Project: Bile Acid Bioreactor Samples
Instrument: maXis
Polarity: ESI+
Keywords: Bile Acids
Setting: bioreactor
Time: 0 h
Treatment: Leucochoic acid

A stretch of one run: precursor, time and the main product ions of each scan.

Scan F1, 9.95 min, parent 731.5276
```
341.325,25
384.877,26
731.531,999
```

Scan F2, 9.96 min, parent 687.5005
```
185.083,46
687.502,999
```

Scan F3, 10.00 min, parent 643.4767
```
183.005,34
207.167,30
587.548,31
640.456,31
643.476,999
```

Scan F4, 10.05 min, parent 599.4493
```
107.968,47
138.063,53
235.132,53
400.997,46
597.484,46
599.452,999
```

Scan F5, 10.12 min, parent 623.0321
```
269.938,40
289.945,66
291.944,37
329.960,43
331.955,128
351.958,89
353.956,55
393.971,188
395.969,38
413.978,123
415.973,130
416.957,46
455.988,199
457.984,64
475.995,203
477.989,381
540.006,900
541.008,123
558.016,286
559.018,47
623.033,999
```

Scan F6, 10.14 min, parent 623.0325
```
287.951,42
289.944,39
290.926,44
331.955,66
351.960,74
393.972,188
395.969,56
413.977,144
415.973,148
455.988,168
457.983,39
475.994,200
477.991,354
478.987,45
540.006,999
541.010,93
558.017,310
559.017,38
623.032,987
```

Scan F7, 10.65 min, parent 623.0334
```
289.942,51
331.955,98
333.950,36
351.962,52
353.957,39
373.965,39
393.972,191
395.968,41
413.978,100
415.975,105
455.988,136
457.984,38
475.992,202
477.989,361
478.994,54
540.006,944
541.007,82
558.017,305
559.014,38
623.032,999
```

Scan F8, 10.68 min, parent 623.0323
```
269.936,38
289.942,77
290.929,47
291.941,41
331.951,76
333.949,46
351.960,67
353.957,41
373.964,48
393.971,186
413.978,138
415.975,150
455.988,197
457.986,55
475.994,185
477.989,428
478.984,47
540.005,999
541.011,99
558.017,307
559.022,49
623.031,974
```

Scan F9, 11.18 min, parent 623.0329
```
125.990,51
289.942,61
291.939,48
329.961,49
331.953,97
333.949,52
351.961,76
352.945,54
353.956,63
393.972,174
413.977,138
415.972,150
455.991,182
457.988,65
475.992,229
477.988,404
478.988,60
540.006,999
541.010,147
558.016,355
559.015,53
623.031,999
```

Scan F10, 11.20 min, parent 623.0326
```
289.944,77
331.952,135
333.946,43
351.963,77
353.965,42
393.972,258
413.980,143
414.966,46
415.974,107
455.988,211
457.982,60
475.992,215
477.989,342
478.991,55
540.006,830
541.007,101
558.016,277
623.034,999
```

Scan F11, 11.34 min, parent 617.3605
```
133.965,87
158.963,87
219.175,999
220.177,213
336.122,251
337.136,194
338.112,246
347.069,104
351.125,265
353.127,150
354.138,116
382.796,87
477.756,107
497.176,89
540.015,112
558.036,109
615.452,256
615.583,521
```

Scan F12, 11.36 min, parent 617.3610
```
149.059,70
203.106,56
219.174,999
220.183,264
227.119,70
291.126,77
336.122,197
338.117,85
350.123,51
351.131,148
353.124,109
356.128,60
456.001,49
477.251,49
497.169,54
577.216,49
615.442,73
615.575,222
617.362,105
```

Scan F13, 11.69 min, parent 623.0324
```
162.054,88
228.001,83
271.932,73
289.945,202
290.930,78
309.955,101
329.960,86
331.963,79
349.967,77
373.958,80
393.962,153
415.970,167
418.978,76
441.149,72
455.988,267
457.978,131
475.999,253
477.989,399
540.007,999
541.010,181
558.009,139
623.030,810
```

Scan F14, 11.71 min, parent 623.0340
```
115.959,84
133.971,89
149.949,85
172.967,83
289.939,107
308.887,86
331.952,267
352.935,127
353.962,124
372.985,113
391.948,92
392.031,86
413.973,123
415.970,300
455.983,257
457.981,164
475.992,198
477.992,255
495.987,144
540.011,999
558.017,537
623.032,724
```

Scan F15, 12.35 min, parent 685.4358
```
200.954,46
302.969,46
685.431,999
```

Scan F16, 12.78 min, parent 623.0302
```
90.978,466
158.963,309
216.921,471
226.953,323
227.938,276
312.042,276
457.983,271
477.977,418
540.008,999
623.031,742
```

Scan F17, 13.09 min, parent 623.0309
```
149.018,165
158.966,413
174.049,185
195.028,165
216.923,205
226.952,433
292.009,215
309.039,170
322.927,175
329.954,208
351.955,238
352.803,158
353.962,273
354.948,168
373.965,263
393.966,248
395.960,158
477.987,671
540.004,999
541.011,215
558.011,280
623.024,789
```

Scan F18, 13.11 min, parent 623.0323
```
87.977,112
134.995,98
158.962,217
168.001,111
184.891,190
226.952,159
245.929,145
294.957,98
309.954,106
316.179,118
316.960,99
334.956,123
356.971,89
393.974,134
415.976,117
455.979,212
476.003,99
477.991,390
539.999,693
541.010,111
558.018,346
623.029,999
```

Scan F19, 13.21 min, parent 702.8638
```
90.976,39
158.962,157
226.951,999
227.963,38
294.936,52
362.923,123
430.919,123
```

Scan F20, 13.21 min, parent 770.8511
```
90.975,49
158.963,99
195.005,57
218.917,35
226.952,999
227.960,52
228.953,23
294.936,117
362.925,421
363.932,42
430.913,274
498.908,66
566.899,33
```

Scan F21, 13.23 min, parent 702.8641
```
90.976,73
158.965,135
226.951,999
227.955,51
228.953,29
294.941,102
362.924,186
430.910,131
498.908,21
```

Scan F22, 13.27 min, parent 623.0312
```
158.963,92
200.953,220
226.948,80
247.924,84
250.909,76
309.953,67
331.956,76
351.961,95
352.871,71
387.978,70
393.977,127
395.969,71
413.986,81
455.989,186
475.997,131
477.991,218
540.009,652
541.010,252
558.021,227
559.011,95
621.380,67
623.034,999
```

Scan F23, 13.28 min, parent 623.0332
```
125.986,103
158.969,75
200.958,84
204.978,111
216.924,94
226.955,184
227.956,126
268.986,79
331.949,83
351.969,84
352.939,87
353.958,78
393.957,99
413.980,193
415.973,187
455.991,186
475.985,150
477.987,363
495.995,79
540.008,999
558.016,285
623.031,796
```

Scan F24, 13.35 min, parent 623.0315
```
204.974,45
249.992,39
287.950,56
289.943,54
291.930,52
331.953,70
393.969,132
394.972,44
411.977,52
413.977,130
414.978,38
415.977,93
455.989,209
457.978,66
475.996,231
477.990,239
478.988,78
540.005,660
541.009,89
558.017,180
559.022,58
623.030,999
```

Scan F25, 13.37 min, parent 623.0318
```
289.945,75
311.947,37
329.960,44
331.950,79
333.948,44
351.967,41
373.961,64
391.979,38
393.973,119
413.975,139
414.978,37
415.975,125
416.957,41
455.990,195
457.987,52
475.998,161
477.990,373
495.997,39
540.006,714
541.005,105
558.015,182
623.034,999
```

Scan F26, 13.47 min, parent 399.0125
```
115.962,324
116.971,147
117.960,127
118.963,57
119.952,91
120.012,48
123.996,48
131.972,102
133.972,999
149.986,211
151.979,167
177.980,69
186.967,51
241.976,55
277.973,58
322.849,59
328.988,51
338.984,53
339.981,46
347.971,78
353.950,87
355.953,47
```

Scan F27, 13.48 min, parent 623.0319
```
289.946,59
331.953,100
351.961,76
353.957,63
373.966,43
391.975,33
393.969,164
395.966,40
413.976,137
415.975,115
455.989,157
457.981,68
475.994,211
477.988,357
478.991,37
540.005,914
541.008,139
558.015,305
559.023,55
623.032,999
```

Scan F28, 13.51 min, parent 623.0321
```
289.948,51
291.937,35
309.952,35
331.956,83
351.959,70
353.954,53
391.973,35
393.971,152
413.979,132
415.974,120
416.963,39
455.990,150
457.986,52
475.994,212
477.992,311
540.006,831
541.009,112
558.016,269
559.025,35
623.031,999
```

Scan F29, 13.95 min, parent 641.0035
```
204.979,242
326.023,235
410.829,221
602.018,999
622.060,346
```

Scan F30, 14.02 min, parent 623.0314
```
289.943,54
331.956,62
351.959,52
353.954,44
393.970,205
413.977,107
415.973,151
455.986,178
457.983,57
475.995,190
477.990,388
540.006,962
541.011,103
558.018,312
559.020,37
623.032,999
```
